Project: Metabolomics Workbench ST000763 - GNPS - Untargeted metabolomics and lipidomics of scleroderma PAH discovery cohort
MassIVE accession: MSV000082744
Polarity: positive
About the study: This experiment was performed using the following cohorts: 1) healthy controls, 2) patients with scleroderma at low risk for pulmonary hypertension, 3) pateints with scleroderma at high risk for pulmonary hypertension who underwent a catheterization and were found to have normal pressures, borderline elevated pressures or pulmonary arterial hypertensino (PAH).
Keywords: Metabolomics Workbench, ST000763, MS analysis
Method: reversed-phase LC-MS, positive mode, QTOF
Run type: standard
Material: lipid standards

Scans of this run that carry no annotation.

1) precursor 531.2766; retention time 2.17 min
           mz    norm. int.
---------------------------
     531.2717          1000
     514.3770           145
     133.0614            29
     119.0837           258

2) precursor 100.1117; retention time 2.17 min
           mz    norm. int.
---------------------------
     100.1145           729
      83.0877           789
      55.0581          1000
      53.0421            37

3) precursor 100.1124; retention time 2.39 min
           mz    norm. int.
---------------------------
     100.1139           793
      83.0868           773
      81.0755            12
      55.0576          1000
      53.0418            42

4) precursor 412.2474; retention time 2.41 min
           mz    norm. int.
---------------------------
     412.2455          1000
     351.9650            30
     100.1122           675
      83.0876            73
      55.0549            12

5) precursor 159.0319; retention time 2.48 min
           mz    norm. int.
---------------------------
      98.9762          1000
      71.9545            53
      54.9955            35
      54.9872           140

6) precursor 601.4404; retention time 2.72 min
           mz    norm. int.
---------------------------
     601.4356          1000
     483.2212           149
     416.2711           139
     415.2581           346
      87.0416            32
      59.0632            91

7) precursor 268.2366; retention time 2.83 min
           mz    norm. int.
---------------------------
     268.2374           310
     251.1870           600
     251.1791          1000
     167.1582           245
     149.0203           231
     127.0926           640
     124.0355           211
     108.0811           197
      98.9862           376
      98.9778           376

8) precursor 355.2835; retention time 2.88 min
           mz    norm. int.
---------------------------
     355.2809          1000
     299.1692           187
     295.1838           149
     295.1111            74
     294.9227           149
     266.9976           513
     250.9580           214
     234.9185            66
     234.9032           199
     233.0000            99
     211.0753            94
     199.0722            92
     190.9131           105
     190.9021            90
     166.0786           279
     165.0724           250
     152.0633           160
     127.0852            98
      98.9769           172
      88.1127            61
      73.0490            74
      57.0758           131

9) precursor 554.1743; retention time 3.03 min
           mz    norm. int.
---------------------------
     554.1772           200
     537.1431            56
     519.1347            43
     371.1023          1000
     355.0708           653
     341.0177            35
     297.0832            37
     281.0496           237
     266.9974           181
     250.9653            13
     223.0627           288
     207.0325           105
      73.0467            15

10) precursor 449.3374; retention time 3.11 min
           mz    norm. int.
---------------------------
     449.3313           139
     389.2678           259
     389.2478            36
     367.2816          1000
     356.0759            14
     315.2253           133
     104.9931           140
      59.0602            18

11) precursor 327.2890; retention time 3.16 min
           mz    norm. int.
---------------------------
     327.2914          1000
     291.0422            55
     271.2607            54
     251.0096           158
     233.0320            19
     229.1020            37
     227.0865            25
     215.0275            54
     174.9947           248
     168.0535            32
     153.0776            10
     152.0632            55
     100.1108            24
      98.9856           354
      95.0896            24
      85.1025             7
      80.9787            22
      57.0700            28

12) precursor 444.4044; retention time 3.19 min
           mz    norm. int.
---------------------------
     444.4039           771
     384.2604            72
     383.2333            95
     310.2119          1000
     309.2138           150
     309.2005            64
     299.1607            21
     100.1129           564
      83.0852            50

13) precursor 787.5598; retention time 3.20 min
           mz    norm. int.
---------------------------
     787.5583           884
     727.5607           105
     727.5291           273
     727.5043            96
     653.5001            61
     635.4946            98
     635.4669            22
     579.4650            21
     443.2677          1000
     401.2562            35
     383.2399            51
     309.2105           258

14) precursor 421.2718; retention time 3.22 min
           mz    norm. int.
---------------------------
     421.2697          1000
     361.0514           133
     338.9690           290
     338.1811           129
     313.9987            52
     257.0027           823
     256.9658            28
     256.9477            28
     198.9532           148
     194.9361            24
     169.0239           880
     112.9973           180

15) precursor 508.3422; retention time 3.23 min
           mz    norm. int.
---------------------------
     508.3450           411
      88.1132          1000
      88.0756           276

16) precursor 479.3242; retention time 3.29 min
           mz    norm. int.
---------------------------
     479.3269          1000
     358.9525            67
      89.1177            76
      88.1126           169
      88.0782            22
      59.0642           247

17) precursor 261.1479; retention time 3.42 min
           mz    norm. int.
---------------------------
     219.0627            55
     201.0663           192
     201.0507            70
     201.0187            70
     200.0569           122
     200.0230            70
     178.9653            49
     160.0339           250
     159.9973           250
     159.8985            62
     159.0320           280
     158.9972           319
     141.0417           103
     141.0070            95
     140.9914            59
     140.9596            73
     140.0023           248
     139.0046           116
     100.9690            50
      99.9789           290
      98.9752          1000
      54.9890            50

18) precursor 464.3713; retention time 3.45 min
           mz    norm. int.
---------------------------
     464.3661          1000
      74.0980           406

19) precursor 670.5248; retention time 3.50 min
           mz    norm. int.
---------------------------
     670.5194          1000
     608.8265            49
     400.9754            10
     283.2601            34
     280.0966            25
     100.1124           156
      88.1142            14
      83.0872            14

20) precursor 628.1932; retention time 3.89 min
           mz    norm. int.
---------------------------
     628.1948           606
     611.1688            98
     593.1597            41
     577.1163            15
     519.1412            15
     445.1210           256
     429.0867           173
     371.1006          1000
     355.0715           945
     341.0197           216
     297.0810            74
     281.0516           272
     266.9987           229
     265.0184            17
     250.9612            18
     241.0751            20
     223.0633           255
     221.0851            23
     207.0311           106
     149.0459            19
     147.0653            15
      73.0488            27

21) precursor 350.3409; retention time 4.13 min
           mz    norm. int.
---------------------------
     350.3394          1000
     333.2943            59
     333.2717            30
     333.2292            40
     333.0001            84
     315.9258            58
     308.2243           105
     297.9176            28
     289.9493            37
     267.1449            53
     267.1327            35
     266.1652            40
     254.9946           108
     186.0858            30
     186.0298            26
     165.0851            28
     149.0227            26
     127.0900            31
     100.1137            84
      98.9843            59
      88.1148            74
      74.1005            37

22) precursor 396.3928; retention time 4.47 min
           mz    norm. int.
---------------------------
     396.3931          1000
     379.2747            29
     377.9537            10
     295.1755            26
     251.1375            24
     229.9638            38
     187.9288            21
     100.1106            18
      88.0763             9
      59.0626           938

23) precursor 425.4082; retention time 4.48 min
           mz    norm. int.
---------------------------
     407.2718           265
     327.2878            79
     326.2934            53
     326.1678            26
     320.9203            26
     304.9436           178
     259.0145            47
     258.9838            70
     244.9157           206
     240.1497            90
     239.1500            68
     216.9953            21
     215.0215           150
     214.9869            86
     172.9812           230
     170.9660            19
     100.1137            58
      98.9819            58
      88.1138           760
      88.0781          1000
      84.0777            40

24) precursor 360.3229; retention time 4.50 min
           mz    norm. int.
---------------------------
     360.3264           990
     343.2137            25
     343.1552           220
     343.0966            99
     301.1380            16
     300.0365            14
     298.0355            16
     258.9607            24
     257.0099            15
     240.9869            28
     238.9266            14
     214.9531           110
     196.9430            16
     174.9662            24
     163.0748          1000
     156.9617            31
     155.1134            17
     128.9481            16
     105.0343           176
     100.1129            48
      88.1152            19
      88.0777            13

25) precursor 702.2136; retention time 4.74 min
           mz    norm. int.
---------------------------
     702.2121          1000
     685.1934            33
     667.1762           129
     519.1417            33
     503.1025            19
     463.1238            11
     445.1203           399
     429.0890           434
     389.1096            11
     371.1017           534
     355.0692           610
     341.0176           287
     324.9862            15
     315.0927            23
     297.0835            89
     281.0516           194
     266.9985           131
     223.0630           135
     207.0323            62
     149.0457            14
     147.0635            16
      73.0479            16

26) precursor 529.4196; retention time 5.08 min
           mz    norm. int.
---------------------------
     529.4182          1000
     469.2364            17
     469.1844            17
     413.2585            63
      59.0674            56
      59.0617           177

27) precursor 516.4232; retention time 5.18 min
           mz    norm. int.
---------------------------
     516.4209          1000
     454.7916           938
     434.9576           459
      88.1106           207

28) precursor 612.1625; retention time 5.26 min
           mz    norm. int.
---------------------------
     612.1613           592
     595.1342           268
     373.0910            22
     373.0757            34
     371.1035            59
     355.0696           766
     299.0605            83
     297.0816           559
     281.0502          1000
     266.9990            67
     265.0208            37
     223.0632           264
     207.0316           130

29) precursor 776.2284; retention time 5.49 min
           mz    norm. int.
---------------------------
     776.2298          1000
     741.1921           148
     725.1313            10
     519.1400            56
     503.1078           152
     445.1203           237
     429.0874           185
     415.0421            31
     389.1207            11
     389.0983            10
     371.1006           376
     355.0705           353
     341.0163           180
     326.9674            15
     324.9807            14
     315.0924            12
     297.0811            62
     281.0512           173
     267.0013            58
     223.0614            54
     207.0319            25
     147.0643            12

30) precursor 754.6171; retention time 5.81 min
           mz    norm. int.
---------------------------
     754.6165          1000
     694.4640            34
     100.1141            94
      83.0846             5
      74.0989            15

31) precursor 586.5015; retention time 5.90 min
           mz    norm. int.
---------------------------
     586.5003          1000
     100.1114            13
      88.1134           709
      88.0772           275
      70.0711            13

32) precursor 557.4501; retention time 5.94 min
           mz    norm. int.
---------------------------
     557.4465          1000
     540.3962            62
     497.2674            37
     497.2384            90
     497.1330            60
     461.2290            29
     372.2332           169
     371.2283           117
     371.2144            26
     283.1793            45
     177.1151            36
     167.1591            35
     133.0814            39
      89.0644            25
      88.1175            13
      59.0631           127

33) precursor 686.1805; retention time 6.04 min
           mz    norm. int.
---------------------------
     686.1810          1000
     669.1646            31
     447.0939            11
     429.0872           127
     373.0779            48
     371.1010           749
     355.0701           983
     341.0171            40
     297.0842            79
     281.0517           253
     266.9995           150
     223.0646            96
     207.0318            61
      73.0491            12

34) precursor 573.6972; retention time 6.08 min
           mz    norm. int.
---------------------------
     573.7006          1000
     207.1873            11
     183.1863            14
     125.1072            18
      59.0630            17

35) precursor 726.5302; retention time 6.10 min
           mz    norm. int.
---------------------------
     726.5297          1000
     681.4694           460
     601.1534            20
     543.5234            19
     119.0845            95

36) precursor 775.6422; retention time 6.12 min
           mz    norm. int.
---------------------------
     775.6396           143
     717.5873          1000
     699.5740            11
     184.0734           242

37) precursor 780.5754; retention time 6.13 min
           mz    norm. int.
---------------------------
     780.5804          1000
     741.5823            26
     739.6031            13
     739.5699           119
     681.4846            94
     681.4474            15
     597.4615            29
     184.0707            10
     119.0876            22
     100.1137            24

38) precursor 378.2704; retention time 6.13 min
           mz    norm. int.
---------------------------
     279.0921          1000
     257.9722           152
     256.9677           303
     222.0173            94
     162.9470           483
     100.1123            32

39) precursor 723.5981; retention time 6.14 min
           mz    norm. int.
---------------------------
     723.5946          1000
     664.5261           255
     664.4955            19
     540.5297           140
     510.5182            24

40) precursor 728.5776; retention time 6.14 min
           mz    norm. int.
---------------------------
     728.5746           730
     718.5887           155
     717.6161           103
     717.5860          1000
     699.5754            25
     680.4977           519
     556.5026           204
     516.5048           109
     184.0757           235

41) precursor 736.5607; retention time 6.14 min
           mz    norm. int.
---------------------------
     736.5612          1000
     707.0247            88
     666.4520            27
     534.5371            19
     534.5159            64
     516.5099            67
     469.8164            23
     346.0106            15
     294.2815            11

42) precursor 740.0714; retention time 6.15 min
           mz    norm. int.
---------------------------
     740.0754            96
     681.5050           127
     680.4960          1000
     557.5057            88
     556.5076           697
     526.4899            18
     516.5309            39
     146.9815            25

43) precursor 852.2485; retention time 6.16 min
           mz    norm. int.
---------------------------
     852.2477          1000
     817.2014           193
     579.1190            43
     519.1368            27
     447.1209            65
     445.1124           115
     431.0842           137
     429.0938            65
     373.1010            91
     372.0992           117
     371.1025           101
     357.0706           152
     356.0797            36
     356.0615            48
     355.0665           179
     343.0212            45
     342.0199            45
     341.0183            73
     297.0884            42
     281.0496            42
     266.9990            31
     223.0689            38

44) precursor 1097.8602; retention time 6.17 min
           mz    norm. int.
---------------------------
    1097.8588           548
     740.5720            29
     739.5692          1000
     680.4967           202
     556.5062            69

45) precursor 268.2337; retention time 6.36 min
           mz    norm. int.
---------------------------
     268.2308           204
     251.1927           534
     251.1571           316
     251.1235           316
     209.1744           505
     184.1870           135
     183.1169            68
     152.1052           554
     149.0368           122
     149.0248           304
     143.1532          1000
     126.0906           196
     125.1082           223
     106.9623           103
      84.0787           618
      59.0518           192

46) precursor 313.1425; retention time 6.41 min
           mz    norm. int.
---------------------------
     205.0952            77
     205.0800           108
     149.0221          1000
      91.0566           386
      65.0408            52

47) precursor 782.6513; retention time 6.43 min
           mz    norm. int.
---------------------------
     782.6462          1000
     765.6084            20
     765.5655            90
     765.5419            28
     741.4294            50
     738.4655            20
     737.4441            45
     683.5886            19
     683.5681            41
     683.4778            97
     682.5446            19
     643.4362             9
     580.5375           192
     579.5597            27
     556.5333            35
     555.2272            26
     511.4306            34
     468.4214            24
     341.2804            27
     184.0688            45
     100.1119            94
      55.0620             5

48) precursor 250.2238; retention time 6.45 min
           mz    norm. int.
---------------------------
     250.2256          1000
     208.1813           265
     166.1338           724
     124.0914            72
     124.0817           241
     107.0587            67
     100.1142           270
      83.0840            59

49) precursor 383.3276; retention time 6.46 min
           mz    norm. int.
---------------------------
     339.0485            68
     322.9935          1000
     282.1072           125
     175.1055            98
     130.9353           255
      59.0620            85

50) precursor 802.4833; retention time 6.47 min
           mz    norm. int.
---------------------------
     802.4918          1000
     715.4620           755
     579.5518            25
     579.5247            10
     532.2391           410
     463.2083            22
     463.1977            13
     445.2011           312
     223.9754            12
     192.9595             9
     136.9272            17
      59.0637            11

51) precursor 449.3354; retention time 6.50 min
           mz    norm. int.
---------------------------
     449.3405          1000
     360.9751            38
     284.9745            39
      59.0632           344

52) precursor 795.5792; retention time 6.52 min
           mz    norm. int.
---------------------------
     795.5884           154
     778.5843            23
     778.5504           227
     730.3051            33
     700.2823            87
     700.2598            82
     579.5356          1000
     525.2678            28
     472.0727            27
     448.0081            26
     198.9730            73

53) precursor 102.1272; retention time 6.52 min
           mz    norm. int.
---------------------------
     102.1299          1000
      84.0827            10
      74.0963            35
      72.0817            22
      61.0665             9
      60.0840           149
      60.0692            26
      60.0478           788
      58.0696            82

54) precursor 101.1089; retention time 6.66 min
           mz    norm. int.
---------------------------
     101.1105          1000
      84.0903           322
      83.0954            14
      83.0864            12
      68.0611            10
      59.0634           207
      56.0605           325
      55.0579           121
      54.0423            11

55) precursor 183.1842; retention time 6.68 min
           mz    norm. int.
---------------------------
     183.1843          1000
     101.1072           110
      99.0605            73
      64.9336            29

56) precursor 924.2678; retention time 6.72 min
           mz    norm. int.
---------------------------
     924.2630          1000
     889.2214            90
     873.2083             9
     651.1630            11
     519.1392            26
     503.1064            27
     463.1222             7
     445.1180           138
     429.0865           162
     415.0431            10
     371.1022           191
     355.0706           229
     341.0185            79
     326.9633             7
     297.0812            19
     281.0504            79
     267.0007            33
     223.0645            15
     221.0870            11
     207.0302            12
     147.0667             5

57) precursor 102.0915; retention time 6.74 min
           mz    norm. int.
---------------------------
     102.0937          1000
      74.0985            48
      72.0817            17
      60.0840           179
      60.0476           899
      58.0678           111
      57.0750            11

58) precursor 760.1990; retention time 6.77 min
           mz    norm. int.
---------------------------
     760.2003          1000
     445.1150           101
     429.0857           174
     373.0940             7
     371.1007           496
     355.0683           368
     341.0186            80
     299.0641             8
     297.0809            15
     281.0510           165
     267.0005            86
     265.0273            14
     223.0635            96
     207.0279            33
     191.0037             7
     147.0645             6

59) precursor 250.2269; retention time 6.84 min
           mz    norm. int.
---------------------------
     250.2251          1000
     208.1832           479
     167.1528            41
     166.1354           706
     124.0944           176
     107.0594           164
     100.1134            84

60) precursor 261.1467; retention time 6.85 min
           mz    norm. int.
---------------------------
     201.0624            65
     201.0524           130
     160.0088           694
     141.0055           235
      99.9788           761
      98.9772          1000
      55.9955           103

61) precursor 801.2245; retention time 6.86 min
           mz    norm. int.
---------------------------
     801.2151          1000
     629.5426           192
     194.9988           373
      59.0650           103

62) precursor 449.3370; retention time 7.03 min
           mz    norm. int.
---------------------------
     449.3359          1000
     350.3415           130
     344.9344            40
     303.0620             9
     268.8437            35
     266.9263            35
     241.0580            33
     100.1126            21
      59.0634           536

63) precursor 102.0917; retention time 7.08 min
           mz    norm. int.
---------------------------
     102.0936          1000
      84.0826            10
      74.0995            99
      72.0826            32
      60.0850           212
      60.0476           979
      58.0679           111
